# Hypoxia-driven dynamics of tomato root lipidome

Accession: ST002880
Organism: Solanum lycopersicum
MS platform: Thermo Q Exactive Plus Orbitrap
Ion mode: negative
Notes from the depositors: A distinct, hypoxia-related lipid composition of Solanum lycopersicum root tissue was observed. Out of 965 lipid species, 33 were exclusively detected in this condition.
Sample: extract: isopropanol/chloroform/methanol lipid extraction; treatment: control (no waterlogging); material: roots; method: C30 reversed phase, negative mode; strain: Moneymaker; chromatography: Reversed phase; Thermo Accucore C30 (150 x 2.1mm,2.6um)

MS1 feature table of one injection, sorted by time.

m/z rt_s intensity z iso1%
128.927 1434 1.2e5 - -
159.039 1434 1.2e5 - -
116.968 1434 8.7e4 - -
180.883 1434 7.0e4 - -
260.899 1434 5.6e4 - -
131.914 1436 2.5e5 - -
118.935 1436 2.1e5 - -
210.916 1436 1.7e5 - -
159.893 1436 1.5e5 - -
157.900 1436 1.5e5 - -
158.981 1436 1.4e5 - -
335.856 1436 1.1e5 - -
118.932 1436 1.0e5 - -
115.923 1436 9.3e4 - -
101.940 1436 8.1e4 - -
198.864 1436 6.6e4 - -
438.209 1436 5.7e4 - -
724.647 1437 6.1e5 1 45
160.917 1437 3.4e5 - -
792.634 1437 2.5e5 1 50
148.918 1437 2.1e5 - -
838.624 1437 2.0e5 1 61
221.878 1437 1.8e5 - -
115.915 1437 1.2e5 - -
186.887 1437 7.8e4 - -
583.137 1437 7.8e4 - -
274.896 1437 7.4e4 - -
100.945 1437 6.1e4 - -
159.978 1439 6.5e5 - -
200.858 1439 5.9e5 - -
136.890 1439 2.4e5 - -
160.978 1439 2.3e5 - -
112.980 1439 2.2e5 - -
551.199 1439 1.7e5 - -
332.855 1439 8.7e4 - -
214.909 1439 8.0e4 - -
112.991 1439 6.6e4 - -
190.921 1439 6.4e4 - -
130.928 1441 3.1e5 - -
336.856 1441 1.9e5 - -
199.851 1441 1.7e5 - -
101.923 1441 1.4e5 - -
160.990 1441 1.2e5 - -
158.969 1441 1.2e5 - -
119.923 1441 1.2e5 - -
256.906 1441 1.1e5 - -
338.858 1441 9.9e4 - -
207.051 1441 9.4e4 - -
161.893 1441 8.7e4 - -
144.959 1441 8.4e4 - -
677.552 1441 8.4e4 - -
192.890 1441 7.3e4 - -
189.888 1441 7.3e4 - -
146.938 1441 7.3e4 - -
173.925 1441 6.6e4 - -
144.928 1441 6.6e4 - -
299.919 1441 6.5e4 - -
329.902 1441 6.1e4 - -
284.867 1441 6.1e4 - -
271.016 1441 6.0e4 - -
118.926 1442 3.7e5 - -
213.910 1442 3.3e5 1 10
112.981 1442 2.2e5 - -
224.880 1442 1.6e5 - -
201.859 1442 1.3e5 - -
330.857 1442 1.3e5 - -
115.924 1442 1.2e5 - -
332.827 1442 7.0e4 - -
196.878 1442 6.7e4 - -
319.873 1442 6.0e4 - -
142.928 1444 4.8e5 - -
145.930 1444 3.2e5 - -
112.946 1444 2.3e5 - -
216.879 1444 2.3e5 - -
218.878 1444 1.6e5 - -
115.879 1444 1.2e5 - -
158.910 1444 1.1e5 - -
212.849 1444 9.9e4 - -
164.895 1444 8.9e4 - -
116.887 1444 8.3e4 - -
483.196 1444 7.6e4 1 41
144.866 1444 6.2e4 - -
116.921 1444 5.6e4 - -
219.878 1445 2.4e5 - -
102.931 1445 1.6e5 - -
303.899 1445 1.1e5 - -
115.961 1445 7.6e4 - -
307.904 1445 7.3e4 - -
280.898 1445 7.3e4 - -
257.909 1445 7.2e4 - -
251.885 1445 6.4e4 - -
209.849 1445 5.8e4 - -
248.960 1447 1.9e5 - -
156.894 1447 1.5e5 - -
407.169 1447 1.1e5 - -
115.915 1447 1.0e5 - -
158.892 1447 9.9e4 - -
193.038 1447 9.7e4 - -
343.853 1447 7.9e4 - -
210.848 1447 7.8e4 - -
294.950 1447 7.7e4 - -
287.866 1447 6.2e4 - -
754.658 1449 1.8e5 1 43
822.645 1449 1.0e5 1 48
159.041 1449 6.9e4 - -
206.883 1449 6.8e4 - -
868.636 1449 6.7e4 1 88
116.923 1449 6.1e4 - -
966.754 1449 5.6e4 - -
928.702 1450 1.1e5 - -
112.998 1450 7.6e4 - -
241.856 1450 6.1e4 - -
710.631 1453 1.3e5 1 49
845.652 1457 4.1e5 1 52
983.733 1457 1.2e5 1 83
840.646 1461 1.3e5 - -
991.746 1461 6.8e4 - -
726.663 1463 2.3e5 1 52
193.931 1463 6.9e4 - -
117.918 1464 4.8e5 - -
437.206 1464 1.9e5 - -
852.649 1464 1.6e5 1 73
148.938 1464 1.3e5 - -
158.981 1464 1.0e5 - -
115.959 1464 9.7e4 - -
256.906 1464 7.1e4 - -
116.968 1464 6.5e4 - -
111.007 1464 5.7e4 - -
258.901 1466 6.0e5 - -
222.878 1466 4.1e5 - -
200.858 1466 3.2e5 - -
160.917 1466 2.6e5 - -
259.901 1466 1.4e5 - -
119.923 1466 8.8e4 - -
201.859 1466 7.8e4 - -
583.137 1466 7.5e4 - -
483.196 1466 6.9e4 1 47
118.923 1468 6.0e5 - -
643.488 1468 5.5e5 1 47
220.877 1468 2.8e5 - -
112.980 1468 2.7e5 - -
336.856 1468 1.6e5 - -
334.855 1468 1.1e5 - -
115.915 1468 9.4e4 - -
303.899 1468 7.7e4 - -
116.924 1468 7.3e4 - -
214.909 1468 6.9e4 - -
338.858 1468 6.6e4 - -
257.908 1468 6.0e4 - -
216.879 1469 2.5e5 - -
916.702 1469 1.4e5 1 56
101.923 1469 1.1e5 - -
189.888 1469 9.5e4 - -
158.892 1469 7.3e4 - -
284.867 1469 6.2e4 - -
218.878 1471 1.6e5 - -
206.850 1471 8.5e4 - -
190.888 1472 2.0e5 - -
113.024 1472 1.9e5 - -
212.849 1472 1.3e5 - -
644.181 1472 1.2e5 - -
199.850 1472 9.8e4 1 24
112.998 1472 9.3e4 - -
115.961 1472 8.0e4 - -
159.041 1472 7.5e4 - -
219.878 1474 3.1e5 - -
136.890 1474 2.2e5 - -
112.981 1474 2.0e5 - -
710.631 1474 2.0e5 1 46
551.199 1474 1.9e5 - -
221.878 1474 1.7e5 - -
157.900 1474 1.4e5 - -
333.856 1474 1.4e5 - -
793.656 1474 1.1e5 - -
335.856 1474 9.0e4 - -
209.849 1474 8.8e4 - -
711.476 1474 7.4e4 - -
839.662 1474 6.7e4 - -
208.848 1474 6.5e4 - -
187.888 1476 1.4e5 - -
159.893 1476 1.3e5 - -
299.919 1476 8.8e4 - -
210.848 1476 7.7e4 - -
192.890 1476 7.0e4 - -
196.878 1476 7.0e4 - -
135.894 1476 6.9e4 - -
116.887 1476 6.2e4 - -
159.982 1476 5.7e4 - -
224.880 1477 1.8e5 - -
188.887 1477 1.2e5 - -
186.887 1477 7.5e4 - -
115.941 1477 7.3e4 - -
332.856 1477 5.9e4 - -
768.673 1477 5.9e4 - -
226.978 1479 5.9e5 - -
871.668 1479 3.2e5 1 70
692.621 1479 2.0e5 1 47
407.169 1479 1.2e5 - -
926.686 1479 8.3e4 1 70
193.028 1479 7.5e4 - -
116.932 1479 6.7e4 - -
180.883 1479 6.7e4 - -
117.918 1480 3.7e5 - -
213.910 1480 2.1e5 - -
997.748 1480 1.4e5 1 51
694.636 1480 1.0e5 - -
726.662 1480 9.8e4 1 41
330.857 1480 9.1e4 - -
116.969 1482 6.4e4 - -
845.652 1482 6.3e4 - -
222.030 1485 7.7e4 - -
738.663 1487 4.5e5 1 52
146.923 1487 4.3e5 - -
852.640 1487 9.2e4 1 63
806.650 1487 6.4e4 1 57
756.673 1490 1.1e5 - -
113.023 1492 2.5e5 - -
828.650 1492 2.4e5 1 55
741.625 1492 7.6e4 - -
235.085 1493 2.3e5 - -
147.920 1495 3.1e5 - -
885.683 1495 2.6e5 1 63
228.906 1495 2.1e5 - -
942.718 1495 1.9e5 1 63
483.196 1495 7.1e4 - -
150.933 1495 6.1e4 - -
338.858 1496 7.9e4 - -
127.039 1496 7.9e4 - -
583.137 1496 7.5e4 - -
134.926 1496 6.5e4 - -
258.901 1498 4.9e5 - -
112.946 1498 2.3e5 - -
980.769 1498 2.1e5 1 72
210.916 1498 1.5e5 - -
334.855 1498 1.4e5 - -
106.917 1498 1.2e5 - -
259.901 1498 1.2e5 - -
199.850 1498 1.1e5 - -
119.923 1498 1.0e5 - -
284.867 1498 1.0e5 - -
271.016 1498 9.8e4 - -
115.879 1498 9.4e4 - -
158.968 1498 8.6e4 - -
294.950 1498 8.2e4 - -
115.915 1498 8.1e4 - -
332.827 1498 8.0e4 - -
158.910 1498 7.5e4 - -
197.963 1498 7.2e4 - -
214.909 1498 6.9e4 - -
303.899 1498 6.9e4 - -
116.886 1498 6.1e4 - -
201.859 1498 5.9e4 - -
118.923 1500 5.9e5 - -
200.858 1500 2.9e5 - -
213.910 1500 2.5e5 - -
342.855 1500 2.0e5 - -
288.865 1500 9.6e4 - -
335.856 1500 8.2e4 - -
115.924 1500 8.1e4 - -
248.849 1500 6.7e4 - -
332.855 1500 6.5e4 - -
322.798 1500 6.0e4 - -
248.960 1501 4.3e5 1 8
113.024 1501 2.0e5 - -
336.856 1501 1.8e5 1 15
134.921 1501 1.3e5 - -
280.899 1501 1.1e5 - -
319.873 1501 1.1e5 - -
330.857 1501 1.0e5 - -
146.927 1501 9.9e4 - -
251.885 1501 9.3e4 - -
158.981 1501 8.3e4 - -
168.835 1501 7.2e4 - -
329.902 1501 6.9e4 - -
241.856 1501 6.5e4 - -
112.991 1501 5.7e4 - -
236.083 1503 2.3e5 - -
437.206 1503 1.9e5 - -
101.923 1503 1.3e5 - -
333.856 1503 1.1e5 - -
598.192 1503 1.1e5 - -
170.832 1503 1.0e5 - -
218.878 1506 2.1e5 - -
930.716 1506 7.9e4 - -
194.878 1506 6.3e4 - -
178.883 1506 5.9e4 - -
210.848 1508 1.7e5 - -
206.850 1508 1.6e5 - -
214.851 1508 8.9e4 - -
696.652 1509 1.2e5 1 53
752.678 1511 1.5e5 - -
885.683 1512 5.9e5 1 65
873.683 1512 3.4e5 1 60
112.946 1512 2.0e5 - -
112.998 1512 8.3e4 - -
113.023 1517 2.7e5 - -
859.668 1517 2.5e5 1 47
159.039 1517 5.9e4 - -
740.678 1521 3.5e5 1 58
333.856 1521 1.1e5 - -
929.728 1521 1.1e5 - -
158.981 1521 6.8e4 - -
611.498 1521 5.8e4 - -
770.689 1522 7.9e4 - -
127.039 1522 7.1e4 - -
145.926 1524 8.5e4 - -
338.858 1524 5.9e4 - -
213.910 1525 2.4e5 - -
112.945 1525 2.1e5 - -
336.856 1525 1.6e5 - -
116.034 1525 7.3e4 - -
258.901 1527 3.3e5 - -
112.980 1527 2.2e5 - -
200.858 1527 2.0e5 - -
681.541 1527 7.7e4 - -
115.915 1527 7.6e4 - -
259.901 1527 7.6e4 - -
112.998 1527 7.6e4 - -
119.923 1527 6.6e4 - -
138.019 1529 3.6e5 - -
115.959 1529 7.5e4 - -
248.849 1529 6.4e4 - -
271.016 1532 1.4e5 - -
280.899 1532 1.4e5 - -
319.873 1532 1.2e5 - -
537.526 1532 8.8e4 - -
329.902 1532 6.8e4 - -
246.852 1532 5.8e4 - -
210.916 1534 1.4e5 - -
170.832 1534 1.3e5 - -
237.080 1534 1.0e5 - -
241.856 1534 9.7e4 - -
294.950 1534 9.6e4 - -
251.885 1534 8.3e4 - -
115.879 1534 6.7e4 - -
243.854 1534 5.6e4 - -
157.900 1535 1.6e5 - -
738.662 1535 1.2e5 - -
197.963 1535 1.2e5 - -
899.700 1535 7.2e4 1 77
158.968 1535 7.1e4 - -
257.909 1535 7.0e4 - -
885.683 1537 6.0e5 1 54
113.024 1537 2.9e5 - -
873.683 1537 1.6e5 - -
598.192 1537 1.3e5 - -
330.857 1537 8.5e4 - -
112.946 1538 2.0e5 - -
127.039 1538 8.1e4 - -
136.891 1540 3.2e5 - -
239.060 1540 5.7e4 - -
214.851 1542 1.4e5 - -
135.894 1542 1.2e5 - -
211.850 1543 1.4e5 - -
134.921 1543 1.1e5 - -
180.859 1543 1.0e5 - -
178.858 1543 7.2e4 - -
335.856 1543 7.1e4 - -
407.169 1545 2.7e5 - -
113.023 1545 2.6e5 - -
722.472 1545 1.4e5 2 98
325.059 1545 1.2e5 - -
115.924 1545 6.5e4 - -
115.960 1545 6.4e4 - -
710.668 1545 6.0e4 - -
868.680 1546 1.1e5 1 46
754.694 1548 1.1e5 - -
112.998 1548 6.3e4 - -
227.982 1550 7.0e4 - -
671.520 1551 7.3e4 - -
280.898 1553 1.9e5 - -
899.699 1553 1.4e5 1 65
784.704 1553 1.2e5 - -
246.852 1553 7.6e4 - -
957.744 1554 3.9e5 1 63
241.856 1554 1.4e5 - -
158.892 1554 1.2e5 - -
294.951 1554 1.2e5 - -
625.514 1558 2.1e5 1 52
112.990 1561 8.6e4 - -
319.873 1563 1.5e5 - -
154.973 1564 7.6e4 - -
214.909 1564 7.1e4 - -
187.888 1567 2.5e5 - -
551.541 1567 7.0e4 1 41
218.878 1569 3.1e5 - -
192.890 1569 1.6e5 - -
723.479 1571 1.2e5 2 119
196.854 1571 7.0e4 - -
150.889 1571 6.8e4 - -
180.883 1571 6.0e4 - -
724.683 1572 1.8e5 1 62
882.696 1574 1.2e5 - -
768.709 1577 1.9e5 1 53
913.715 1579 5.1e5 1 59
798.720 1580 7.0e4 - -
887.700 1582 1.7e5 1 77
565.557 1584 8.9e4 1 34
112.998 1584 7.4e4 - -
583.137 1585 1.1e5 1 35
